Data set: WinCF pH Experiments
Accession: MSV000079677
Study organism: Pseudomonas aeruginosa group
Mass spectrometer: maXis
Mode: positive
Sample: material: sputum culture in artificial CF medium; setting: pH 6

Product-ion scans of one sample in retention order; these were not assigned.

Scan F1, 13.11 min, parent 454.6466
118.1610 | 694; 127.0219 | 552; 135.0501 | 776; 167.1001 | 529; 169.0719 | 776; 177.1835 | 494; 181.0657 | 764; 182.1427 | 858; 209.2348 | 611; 217.0043 | 623; 224.0932 | 999; 262.2473 | 811; 265.3148 | 529; 281.8540 | 423; 284.1015 | 505; 296.2525 | 623; 306.2942 | 599; 336.3084 | 635; 383.9754 | 752; 411.4281 | 540; 417.5076 | 517; 452.4771 | 529

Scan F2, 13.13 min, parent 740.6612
120.9908 | 174; 164.0393 | 536; 182.0521 | 175; 184.1074 | 999; 184.1325 | 191; 185.1105 | 153; 204.1588 | 161; 226.9970 | 120; 438.4224 | 119; 494.6596 | 199; 597.5970 | 136; 599.6232 | 160; 601.6325 | 357; 602.6495 | 153; 603.6491 | 313; 683.5797 | 122; 683.6420 | 126; 697.6119 | 145; 698.6041 | 152; 737.7241 | 142; 738.6537 | 191; 740.6599 | 149

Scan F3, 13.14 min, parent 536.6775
158.9954 | 86; 171.0318 | 61; 200.1535 | 67; 209.0191 | 65; 216.9685 | 58; 222.9062 | 71; 224.0772 | 68; 230.1771 | 82; 253.1641 | 61; 284.3466 | 74; 306.9099 | 78; 411.0892 | 87; 439.4970 | 78; 443.3606 | 67; 475.2464 | 78; 481.1501 | 86; 489.1545 | 105; 494.3698 | 78; 495.6835 | 72; 521.7419 | 67; 527.3651 | 72; 536.6774 | 999

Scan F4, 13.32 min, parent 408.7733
123.1147 | 388; 162.9457 | 266; 184.0707 | 999; 264.2621 | 319; 312.1634 | 273; 313.2067 | 299; 331.2133 | 756; 332.2299 | 270; 335.1647 | 506; 336.1721 | 394; 337.2005 | 509; 338.1827 | 312; 339.2166 | 467; 347.1980 | 266; 351.1498 | 270; 355.1924 | 838; 355.2237 | 253; 356.1866 | 355; 357.2515 | 260; 362.2522 | 371; 371.2597 | 477; 386.2754 | 381

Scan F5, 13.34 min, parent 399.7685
131.0828 | 112; 163.0137 | 146; 181.0242 | 126; 184.0731 | 384; 250.9162 | 97; 250.9403 | 106; 313.2054 | 134; 314.1993 | 104; 319.1938 | 171; 321.2095 | 204; 322.2135 | 94; 331.2138 | 382; 337.2048 | 465; 338.2084 | 160; 339.2190 | 999; 340.2184 | 112; 344.2075 | 94; 349.2294 | 131; 355.2165 | 218; 357.2325 | 375; 370.4118 | 93; 392.8668 | 104

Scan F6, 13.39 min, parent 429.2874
184.0730 | 442; 209.0772 | 409; 248.9400 | 429; 274.0079 | 456; 282.6935 | 469; 295.1935 | 550; 313.2043 | 510; 316.3750 | 416; 322.1752 | 463; 322.2073 | 456; 339.2171 | 999; 339.2949 | 409; 341.2310 | 550; 346.9147 | 422; 355.1940 | 919; 356.1918 | 463; 357.2272 | 543; 359.2311 | 623; 379.0318 | 490; 380.2790 | 483; 395.4406 | 483; 426.8335 | 711

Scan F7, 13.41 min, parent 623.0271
113.1125 | 229; 115.0862 | 194; 125.0012 | 268; 175.0968 | 226; 186.9731 | 191; 216.0908 | 260; 226.9420 | 245; 264.9528 | 264; 276.8350 | 295; 279.2082 | 202; 342.1237 | 194; 355.0798 | 229; 386.2055 | 260; 451.0149 | 218; 455.9873 | 233; 475.9948 | 194; 506.5891 | 206; 506.7368 | 229; 516.3670 | 245; 540.0014 | 408; 572.1801 | 326; 623.0266 | 999
